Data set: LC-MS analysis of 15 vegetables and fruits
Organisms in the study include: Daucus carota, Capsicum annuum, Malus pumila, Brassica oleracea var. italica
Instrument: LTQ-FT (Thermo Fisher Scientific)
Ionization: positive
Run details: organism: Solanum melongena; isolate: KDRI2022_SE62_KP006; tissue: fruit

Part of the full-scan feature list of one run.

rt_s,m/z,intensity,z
4129,313.238,2.9e4,-
4129,631.312,1.3e4,-
4132,489.248,6.0e4,1
4132,512.220,2.4e4,-
4135,345.227,1.0e5,1
4135,685.283,2.6e4,1
4135,362.253,2.4e4,-
4135,457.279,2.0e4,-
4135,497.279,1.3e4,-
4135,781.322,1.1e4,-
4138,471.236,4.7e4,-
4138,332.315,1.8e4,-
4138,595.285,1.6e4,-
4138,648.310,1.3e4,-
4138,702.249,1.1e4,-
4141,396.250,3.3e4,-
4141,328.285,2.9e4,-
4141,701.256,2.5e4,-
4141,453.227,2.2e4,-
4141,679.331,1.6e4,-
4141,701.415,1.2e4,-
4145,293.211,1.3e5,1
4145,351.214,1.1e5,1
4145,346.258,7.8e4,1
4145,679.436,4.2e4,1
4145,675.746,3.6e4,-
4145,367.188,3.3e4,-
4145,495.212,2.9e4,-
4145,275.201,2.1e4,-
4145,536.336,2.1e4,-
4145,277.216,2.1e4,-
4145,512.316,1.7e4,-
4145,670.707,1.4e4,-
4145,562.952,1.3e4,-
4145,847.062,1.2e4,-
4149,711.374,1.2e5,1
4149,710.367,6.7e4,-
4149,695.403,4.5e4,1
4149,614.737,3.2e4,-
4149,424.177,2.9e4,-
4149,747.088,2.4e4,-
4149,362.173,2.4e4,-
4149,962.242,2.0e4,-
4149,348.205,2.0e4,-
4149,346.199,1.7e4,-
4149,510.233,1.6e4,-
4149,1045.447,1.5e4,-
4149,611.281,1.3e4,-
4149,657.458,1.3e4,-
4149,615.789,1.2e4,-
4153,426.320,6.2e4,-
4153,360.238,3.0e4,-
4153,964.821,1.7e4,-
4153,301.143,1.6e4,-
4153,423.171,1.1e4,-
4157,327.216,4.8e4,-
4157,967.414,1.3e4,-
4157,344.243,1.1e4,-
4160,300.289,1.4e4,-
4168,843.093,1.8e4,-
4168,534.320,1.4e4,-
4171,999.386,1.6e4,-
4177,360.274,7.1e4,1
4177,734.485,6.4e4,1
4177,365.229,1.7e4,-
4177,374.290,1.2e4,-
4177,683.330,1.2e4,-
4177,381.206,1.2e4,-
4180,325.237,2.2e4,-
4180,307.226,1.9e4,-
4184,635.306,5.1e4,1
4187,675.747,2.2e4,-
4187,748.638,1.6e4,-
4191,362.254,2.2e4,-
4193,476.277,1.5e4,-
4193,586.334,1.2e4,-
4196,487.289,4.1e4,1
4196,351.336,2.6e4,-
4196,467.263,2.1e4,-
4196,469.278,1.5e4,-
4199,394.261,1.7e4,-
4199,504.314,1.6e4,-
4201,277.216,1.6e4,-
4208,546.319,5.6e4,1
4208,431.220,1.3e4,-
4208,536.336,1.3e4,-
4212,645.289,1.4e5,1
4212,627.279,7.1e4,1
4212,295.227,4.7e4,-
4212,662.317,3.6e4,-
4212,342.227,2.8e4,-
4212,307.190,2.3e4,-
4212,347.182,2.0e4,-
4216,325.200,7.0e4,-
4216,587.319,3.7e4,-
4216,569.308,1.7e4,-
4216,346.258,1.4e4,-
4216,363.159,1.2e4,-
4216,366.227,1.2e4,-
4219,362.290,1.0e5,1
